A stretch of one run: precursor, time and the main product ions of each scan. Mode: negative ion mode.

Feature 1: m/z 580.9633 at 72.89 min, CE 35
168.9850: 31
181.1697: 12
211.0998: 12
269.0745: 25
281.0583: 100
309.0221: 9
331.1095: 52
381.1124: 62
431.2031: 29
461.2994: 10
487.2983: 9
492.3813: 9
533.9894: 17
535.2816: 13
536.9681: 32
558.6351: 9
562.0192: 15
563.1873: 43

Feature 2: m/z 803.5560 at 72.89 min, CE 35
553.4205: 5
743.4990: 100
757.2138: 5

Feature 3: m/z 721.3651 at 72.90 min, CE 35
397.2134: 17
483.2506: 16
484.3140: 26
485.3973: 6
577.2059: 4
593.0981: 10
623.2056: 5
636.9743: 8
649.8616: 8
653.2119: 5
661.4523: 7
663.2700: 5
675.1896: 100
677.5153: 19
692.8835: 7
700.5795: 10
707.4113: 11

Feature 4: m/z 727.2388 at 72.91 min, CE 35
325.2396: 5
515.4044: 4
519.1808: 21
533.2521: 11
546.9375: 5
551.2608: 100
563.2228: 8
565.1653: 8
684.6205: 8
712.2918: 9

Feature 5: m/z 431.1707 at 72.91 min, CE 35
153.0043: 5
169.0061: 19
268.9519: 100
270.0225: 10
281.1396: 23
311.0525: 7
316.2223: 9
341.1685: 22
343.2344: 8
363.3670: 8
370.3926: 5
371.2503: 10
385.1440: 47
387.1433: 18
404.1116: 9
412.5085: 22
413.4092: 16
414.7832: 5

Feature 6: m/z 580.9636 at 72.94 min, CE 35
168.8017: 9
268.9813: 11
281.0464: 100
318.8798: 44
330.9760: 61
342.9799: 11
380.9946: 26
431.0261: 18
467.1115: 7
489.2075: 7
507.3859: 8
534.1585: 30
537.3614: 9
551.3330: 12
561.1797: 8
562.3641: 15
563.0551: 8
563.7142: 13

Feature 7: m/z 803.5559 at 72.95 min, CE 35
743.4671: 100
757.2651: 4
784.9625: 5

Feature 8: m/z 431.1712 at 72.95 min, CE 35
169.1833: 8
267.8771: 7
269.1313: 100
281.1641: 23
312.1717: 7
339.3380: 9
372.1202: 4
380.0707: 12
385.1792: 30
387.1771: 7
392.7617: 5
394.0871: 5
395.1146: 13
410.9354: 8
413.2957: 16

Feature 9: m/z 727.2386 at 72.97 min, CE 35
325.0612: 23
331.2088: 7
367.2184: 5
517.2241: 5
518.7869: 10
519.4811: 21
537.1765: 5
551.2211: 100
552.4330: 7
565.3096: 19
575.2957: 6
642.8969: 10
645.4472: 8
680.9422: 7
708.1569: 5
709.2767: 12
711.4567: 16

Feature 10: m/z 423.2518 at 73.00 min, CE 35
255.2603: 100

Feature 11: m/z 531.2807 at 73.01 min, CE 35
249.2513: 76
253.0553: 14
281.0494: 7
331.0353: 5
485.0775: 100

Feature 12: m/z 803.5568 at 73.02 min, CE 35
743.4509: 100

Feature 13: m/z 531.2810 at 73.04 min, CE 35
249.2173: 79
253.1119: 10
485.0439: 100

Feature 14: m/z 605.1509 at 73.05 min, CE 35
269.0894: 93
270.1820: 85
311.1296: 5
312.1758: 6
443.9498: 9
456.2612: 5
473.1473: 20
474.2227: 63
546.1937: 54
563.4117: 19
564.3167: 100
588.1273: 4

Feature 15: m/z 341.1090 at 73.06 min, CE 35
100.9222: 5
112.9769: 16
119.0408: 10
130.9904: 11
143.0106: 13
160.9968: 15
178.9885: 100
281.2360: 5
297.3596: 6
322.2321: 12
323.2756: 26
325.1857: 10

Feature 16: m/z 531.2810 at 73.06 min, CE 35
249.2233: 44
250.2440: 60
253.0951: 11
254.1230: 7
485.4804: 33
486.1636: 100

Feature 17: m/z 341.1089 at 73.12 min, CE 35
100.9567: 6
112.9487: 11
119.0893: 13
143.0808: 24
160.9469: 18
178.8891: 100
255.1122: 6
281.0305: 6
297.2045: 12
322.1024: 6
323.2559: 22
325.1726: 12

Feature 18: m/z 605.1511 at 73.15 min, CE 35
269.0727: 100
443.1908: 6
473.1534: 30
545.2661: 26
563.2162: 61

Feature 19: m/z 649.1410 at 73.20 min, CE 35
605.1959: 100

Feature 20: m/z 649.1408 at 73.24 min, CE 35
605.2055: 100

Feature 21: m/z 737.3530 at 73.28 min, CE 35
251.1107: 100
693.0732: 4
719.3184: 7

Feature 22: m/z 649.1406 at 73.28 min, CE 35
605.2313: 100

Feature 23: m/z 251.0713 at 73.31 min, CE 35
206.1925: 17
207.1720: 86
208.1877: 52
209.0958: 11
222.1716: 55
223.1229: 100

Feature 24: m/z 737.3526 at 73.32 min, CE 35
251.1162: 100

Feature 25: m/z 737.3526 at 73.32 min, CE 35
251.1021: 100
252.1736: 45
470.4734: 4
486.2555: 5
553.4801: 6
606.4758: 8
631.2321: 18
656.7532: 4
679.6798: 8
691.5781: 5
692.2251: 9
694.3234: 6
701.9975: 9
718.2603: 4

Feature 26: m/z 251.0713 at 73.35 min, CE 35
179.1814: 12
206.1353: 14
207.0937: 89
208.0842: 85
209.0924: 29
222.0667: 65
223.1047: 100
224.1577: 18

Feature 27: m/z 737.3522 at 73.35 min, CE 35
251.0949: 100

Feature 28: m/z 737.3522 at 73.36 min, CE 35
251.1946: 100
252.1397: 37
279.2754: 20
469.7798: 5
561.3816: 9
590.2009: 4
604.1946: 17
626.9539: 4
646.0615: 10
648.1904: 11
650.2559: 14
652.1143: 7
677.8176: 13
692.2054: 8
694.3048: 12
696.4307: 17
719.6874: 34

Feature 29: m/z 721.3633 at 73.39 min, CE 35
397.1974: 16
675.1713: 100

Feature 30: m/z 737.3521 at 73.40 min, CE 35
233.2489: 13
251.1419: 100
252.0488: 44
269.1866: 4
309.3489: 6
324.1359: 13
367.3106: 8
474.4680: 4
476.6772: 4
532.0579: 5
631.0523: 8
678.4677: 14
692.2856: 11
701.8442: 6
713.6265: 10
715.5583: 12

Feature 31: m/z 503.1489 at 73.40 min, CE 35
248.9361: 33
269.0802: 16
323.0855: 100
341.1417: 47
367.4019: 25
371.2018: 15
375.0267: 26
399.1333: 18
419.3521: 27
425.1243: 16
426.3813: 18
441.3971: 53
442.1542: 18
457.2669: 38
459.2633: 73
461.1103: 20
471.4893: 16
485.3870: 66

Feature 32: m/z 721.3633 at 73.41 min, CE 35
397.2035: 11
398.2135: 16
469.7019: 6
675.3865: 36
676.1112: 100
703.9269: 4

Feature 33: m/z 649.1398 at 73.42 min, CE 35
398.6766: 9
560.0999: 13
605.0353: 12
606.2128: 100
632.1843: 5
633.0461: 6

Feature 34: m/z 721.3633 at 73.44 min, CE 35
397.2478: 19
469.2831: 5
675.0539: 100

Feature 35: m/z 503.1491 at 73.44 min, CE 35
161.0346: 10
179.0367: 19
221.1447: 22
249.1727: 17
251.0273: 42
263.1015: 15
299.1055: 17
323.0755: 100
327.2352: 9
341.3452: 14
383.1637: 12
418.2717: 11
441.3997: 29
442.9245: 12
457.1447: 25
469.4937: 11
484.2139: 13
485.3286: 43

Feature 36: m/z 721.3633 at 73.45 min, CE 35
397.2495: 8
398.0940: 11
469.3671: 10
675.5767: 42
676.3283: 100
703.9022: 5

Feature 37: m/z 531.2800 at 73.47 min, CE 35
249.2291: 81
253.1908: 15
485.1236: 100

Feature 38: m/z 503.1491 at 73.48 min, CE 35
179.1824: 20
251.2209: 99
311.0736: 14
317.2921: 12
323.2459: 100
341.0641: 53
375.3480: 16
395.7293: 11
399.1333: 11
415.1817: 10
418.0623: 26
439.1647: 16
441.3942: 37
443.5349: 49
461.4277: 24
473.3776: 14
485.3718: 38
488.2823: 18

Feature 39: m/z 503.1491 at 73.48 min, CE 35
156.9257: 12
233.1290: 31
251.0604: 98
252.0779: 98
273.2811: 18
293.0309: 20
315.3109: 13
323.2842: 11
323.9570: 15
372.2708: 18
423.2523: 13
441.3989: 27
444.4365: 23
458.1632: 19
460.1355: 100
475.2787: 16
486.4224: 46
489.3460: 17

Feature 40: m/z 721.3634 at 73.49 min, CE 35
397.3156: 12
398.1799: 4
469.5452: 6
675.0316: 22
676.1520: 100

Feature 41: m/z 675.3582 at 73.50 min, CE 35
235.1776: 6
287.1941: 5
305.1884: 4
397.1882: 100
415.1689: 41

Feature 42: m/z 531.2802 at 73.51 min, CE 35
249.2267: 81
253.0530: 15
485.0523: 100

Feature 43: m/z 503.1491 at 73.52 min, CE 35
157.0742: 8
222.1450: 12
251.1600: 40
252.1489: 100
277.1135: 25
291.3041: 11
341.0670: 9
342.3696: 10
413.2343: 13
417.3262: 12
441.5052: 30
442.4696: 10
459.3522: 10
460.5547: 9
467.4590: 22
468.1501: 13
485.1519: 20
489.1053: 14

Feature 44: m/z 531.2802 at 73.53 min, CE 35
249.1553: 27
250.2595: 49
254.1772: 7
485.3139: 10
486.1519: 100

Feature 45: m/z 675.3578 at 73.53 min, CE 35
235.1228: 4
305.0983: 6
397.0750: 100
415.2139: 34

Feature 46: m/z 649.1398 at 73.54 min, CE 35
398.9113: 4
559.0418: 5
559.9611: 8
604.0535: 5
605.2166: 11
606.1579: 100

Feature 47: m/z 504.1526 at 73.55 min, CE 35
243.1570: 13
251.2639: 100
252.2612: 22
300.2359: 29
317.0626: 23
323.1344: 10
341.3260: 22
354.8737: 10
404.1357: 9
442.4739: 10
444.1063: 13
457.5541: 15
458.1988: 47
460.0896: 29
461.0141: 9
463.4694: 23
481.3893: 41
486.1071: 39

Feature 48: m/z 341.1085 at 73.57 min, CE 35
100.9475: 9
112.9975: 21
118.9567: 12
142.9985: 21
160.8523: 15
179.0007: 100
297.3546: 4
323.1457: 12
325.2809: 6

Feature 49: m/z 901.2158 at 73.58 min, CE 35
390.1713: 17
515.3219: 39
648.6111: 84
733.4183: 43
769.3213: 26
799.7261: 100
816.9718: 43
822.4027: 35
823.3144: 60
836.9860: 14
854.7892: 54
884.0534: 23

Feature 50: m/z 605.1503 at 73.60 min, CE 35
269.0349: 100
311.1541: 5
443.1537: 5
473.1728: 31
545.1677: 35
563.1783: 73

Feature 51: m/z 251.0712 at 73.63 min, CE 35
148.9664: 1
207.1429: 4
208.0942: 3
209.0954: 2
222.0959: 3
223.1239: 6
251.0695: 100

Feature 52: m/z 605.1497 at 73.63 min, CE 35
269.0912: 100
311.1316: 5
443.1937: 6
473.1045: 32
545.2167: 40
563.1700: 80

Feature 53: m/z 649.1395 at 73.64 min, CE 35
559.1342: 11
605.1293: 100

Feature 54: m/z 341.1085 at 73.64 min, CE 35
101.0412: 5
113.0112: 15
119.0480: 12
130.9613: 8
142.9963: 14
160.8806: 16
179.0208: 100
322.1875: 5
323.2438: 10

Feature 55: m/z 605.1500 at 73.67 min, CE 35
269.0434: 100
311.1394: 6
443.1459: 6
473.2654: 33
545.1526: 45
563.1441: 81

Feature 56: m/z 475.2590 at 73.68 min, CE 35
277.2241: 100

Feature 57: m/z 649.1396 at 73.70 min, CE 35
559.1351: 8
605.2011: 100

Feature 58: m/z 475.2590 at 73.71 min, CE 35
277.2591: 100

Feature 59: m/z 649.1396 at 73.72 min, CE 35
399.0795: 4
460.1423: 5
560.0251: 5
605.7362: 29
606.3469: 100
621.8792: 5

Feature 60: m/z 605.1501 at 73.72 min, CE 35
269.0328: 65
270.1581: 65
444.1871: 8
473.2122: 14
474.2514: 36
545.3047: 4
546.2409: 58
563.4121: 17
564.3058: 100

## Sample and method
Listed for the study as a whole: Petroselinum crispum, blank sample
Acquired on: LTQ-FT (Thermo Fisher Scientific)
Run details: cultivar: Paramount; treatment: greenhouse grown, 15N labeled; organism: Petroselinum crispum; tissue: shoot
Dataset: LC-MS analysis of parsley
